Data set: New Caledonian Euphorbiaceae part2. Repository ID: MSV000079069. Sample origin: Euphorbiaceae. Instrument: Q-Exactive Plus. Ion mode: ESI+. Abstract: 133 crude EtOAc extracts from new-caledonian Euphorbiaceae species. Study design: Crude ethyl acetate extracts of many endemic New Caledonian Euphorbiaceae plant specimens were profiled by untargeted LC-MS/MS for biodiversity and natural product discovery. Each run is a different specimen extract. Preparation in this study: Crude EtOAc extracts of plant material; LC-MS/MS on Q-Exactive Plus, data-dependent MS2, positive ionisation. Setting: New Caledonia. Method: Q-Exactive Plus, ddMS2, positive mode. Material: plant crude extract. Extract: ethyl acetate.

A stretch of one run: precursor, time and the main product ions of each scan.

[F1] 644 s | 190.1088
#m/z,relative abundance [%]
66.0345,13
67.0296,16
68.0498,7
80.0500,25
81.0452,12
95.0609,9
107.0607,51
108.0561,16
109.0762,10
110.0715,13
111.0796,9
122.0714,20
124.0872,10
132.0550,7
147.0665,9
148.0868,66
149.0820,100
150.0892,36
150.1022,8
163.0975,19
173.0822,19
190.1080,69

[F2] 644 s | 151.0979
#m/z,relative abundance [%]
64.0069,5
67.0297,12
68.0331,7
68.0501,11
69.0453,11
82.0656,5
83.0609,10
84.0561,7
93.0451,3
95.0607,4
97.0764,5
107.0607,3
109.0764,16
110.0716,49
111.0795,76
112.0829,4
122.0714,7
123.0919,4
124.0871,17
134.0713,11
135.0918,7
151.0977,100

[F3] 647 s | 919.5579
#m/z,relative abundance [%]
311.2934,9
460.2243,7
475.2096,7
476.2603,33
477.2693,11
485.2331,21
503.2438,79
504.2488,43
505.2563,6
513.2280,14
515.2440,28
518.2263,7
531.2387,100
532.2422,31
541.2234,10
545.2548,10
559.2336,48
560.2359,14
563.2666,6
591.2601,61
592.2635,16
659.2885,9

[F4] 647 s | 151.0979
#m/z,relative abundance [%]
56.0501,4
67.0297,12
68.0331,6
68.0500,10
69.0453,11
82.0656,5
83.0609,8
84.0561,8
94.0656,3
95.0608,4
97.0764,6
107.0606,3
109.0765,17
110.0716,51
111.0794,81
112.0828,4
122.0715,5
123.0921,3
124.0871,18
134.0713,12
135.0918,6
151.0977,100

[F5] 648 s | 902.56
#m/z,relative abundance [%]
459.2173,43
460.2246,20
461.2321,6
473.2332,81
487.2494,32
492.2521,12
503.2439,15
505.2195,5
515.2441,70
519.2375,15
520.2451,7
531.2338,6
533.2550,9
543.2386,4
547.2704,27
575.2650,100
591.2599,5
593.2740,5
601.2808,20
660.2943,12
661.3011,19
825.5309,11

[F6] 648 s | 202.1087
#m/z,relative abundance [%]
64.0599,5
68.0500,3
79.0296,5
93.0451,6
95.0609,2
107.0606,2
114.9564,5
119.0604,3
120.0557,17
121.0641,5
134.0712,5
161.0821,100
162.0878,7
175.0977,4
179.0926,4
202.1084,19

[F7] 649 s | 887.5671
#m/z,relative abundance [%]
459.2169,50
460.2217,23
461.2325,15
473.2329,38
474.2387,11
487.2490,23
515.2445,28
517.2600,20
519.2397,21
520.2434,11
533.2549,81
534.2579,23
547.2722,17
575.2657,36
576.2658,10
592.2682,20
593.2755,88
594.2794,25
809.5402,16
827.5452,100
828.5501,52
887.5682,75

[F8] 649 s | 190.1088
#m/z,relative abundance [%]
66.0344,15
67.0297,21
80.0501,25
81.0453,9
95.0606,7
107.0607,52
108.0556,17
109.0762,9
110.0716,13
111.0794,10
121.0758,6
122.0713,19
124.0869,9
148.0869,68
149.0228,7
149.0819,100
150.0894,32
150.1022,8
163.0978,17
167.0063,7
173.0820,19
190.1081,59

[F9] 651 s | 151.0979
#m/z,relative abundance [%]
56.0502,4
67.0297,11
68.0331,6
68.0501,13
69.0453,12
70.0658,3
82.0656,5
83.0609,10
84.0561,8
93.0451,3
95.0608,5
97.0765,6
109.0765,17
110.0716,48
111.0795,82
112.0826,4
122.0715,6
123.0920,4
124.0871,19
134.0712,12
135.0918,6
151.0977,100

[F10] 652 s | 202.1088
#m/z,relative abundance [%]
64.0580,5
68.0500,3
79.0296,5
93.0451,6
95.0608,3
102.0917,2
114.9564,5
119.0606,3
120.0558,17
121.0639,5
132.9667,2
134.0715,6
161.0822,100
162.0876,7
175.0977,4
179.0927,5
202.1087,18

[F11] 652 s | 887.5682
#m/z,relative abundance [%]
459.2173,52
460.2213,24
461.2304,14
473.2331,35
474.2374,12
487.2501,23
515.2441,25
517.2601,16
519.2383,17
533.2546,59
534.2584,17
547.2705,22
575.2649,40
592.2654,12
593.2755,68
594.2787,17
799.5512,12
809.5357,25
810.5386,13
827.5467,100
828.5495,53
887.5678,80

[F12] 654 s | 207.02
#m/z,relative abundance [%]
56.0502,2
95.0609,4
97.0765,2
112.0872,3
115.9643,100
116.9720,3
123.0917,3
124.0872,2
133.9747,19
137.0822,16
148.0870,3
156.9907,2
161.0821,4
164.0933,3
164.1182,2
165.0772,2
165.1130,3
179.0927,5
184.0023,3
189.1137,3

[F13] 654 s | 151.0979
#m/z,relative abundance [%]
56.0503,4
63.9761,6
67.0297,18
68.0331,9
68.0501,10
69.0453,11
82.0656,6
83.0609,10
84.0561,9
95.0608,6
97.0763,5
107.0607,4
109.0764,17
110.0716,49
111.0795,81
112.0824,4
122.0715,5
123.0919,4
124.0871,19
134.0714,11
135.0918,7
151.0977,100

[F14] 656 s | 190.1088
#m/z,relative abundance [%]
66.0345,14
67.0297,21
80.0500,23
81.0450,7
95.0604,8
107.0607,50
108.0556,21
109.0762,11
110.0715,11
111.0797,10
122.0713,19
124.0868,10
132.0554,7
133.1008,7
136.0868,7
147.0663,9
148.0869,74
149.0819,100
150.0903,35
163.0975,19
173.0822,18
190.1081,70

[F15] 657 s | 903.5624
#m/z,relative abundance [%]
459.2177,38
460.2249,100
461.2295,36
473.2331,22
474.2410,11
487.2522,14
492.2521,71
493.2551,19
505.2199,25
515.2445,13
519.2383,81
520.2442,48
533.2556,35
534.2599,10
546.2102,14
547.2748,36
548.2755,18
575.2667,33
593.2767,14
606.2844,30
607.2866,11
635.2857,22

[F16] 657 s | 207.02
#m/z,relative abundance [%]
56.0501,3
95.0606,4
97.0764,2
109.0761,3
110.0715,2
112.0873,4
115.9643,100
124.0872,3
133.9747,21
136.0868,2
137.0821,17
142.9751,2
148.0871,3
150.1027,2
161.0824,3
165.0772,3
165.1131,4
165.9908,2
179.0925,3
184.0014,3
189.1134,4

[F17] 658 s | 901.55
#m/z,relative abundance [%]
69.0705,5
459.2172,8
460.2249,8
473.2328,6
499.2117,24
517.2232,28
518.2273,11
519.2390,6
527.2076,5
529.2233,24
530.2267,7
535.2341,6
545.2178,100
546.2209,25
547.2736,5
555.2021,9
561.2133,7
562.2161,6
563.2262,6
573.2129,30
574.2159,8
605.2400,12

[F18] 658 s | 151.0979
#m/z,relative abundance [%]
56.0502,3
67.0297,16
68.0330,9
68.0501,10
69.0453,13
82.0656,6
83.0608,9
84.0561,8
93.0450,3
95.0607,5
97.0763,6
109.0764,16
110.0715,49
111.0794,77
112.0827,4
122.0715,7
123.0919,4
124.0869,19
134.0713,13
135.0917,6
135.1042,3
151.0976,100

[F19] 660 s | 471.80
#m/z,relative abundance [%]
64.0459,14
64.0488,100
89.9236,6
119.0856,6
150.9095,6
293.0628,6
358.4384,6

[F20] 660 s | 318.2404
#m/z,relative abundance [%]
178.9554,4
199.1331,4
254.8905,5
318.2408,100
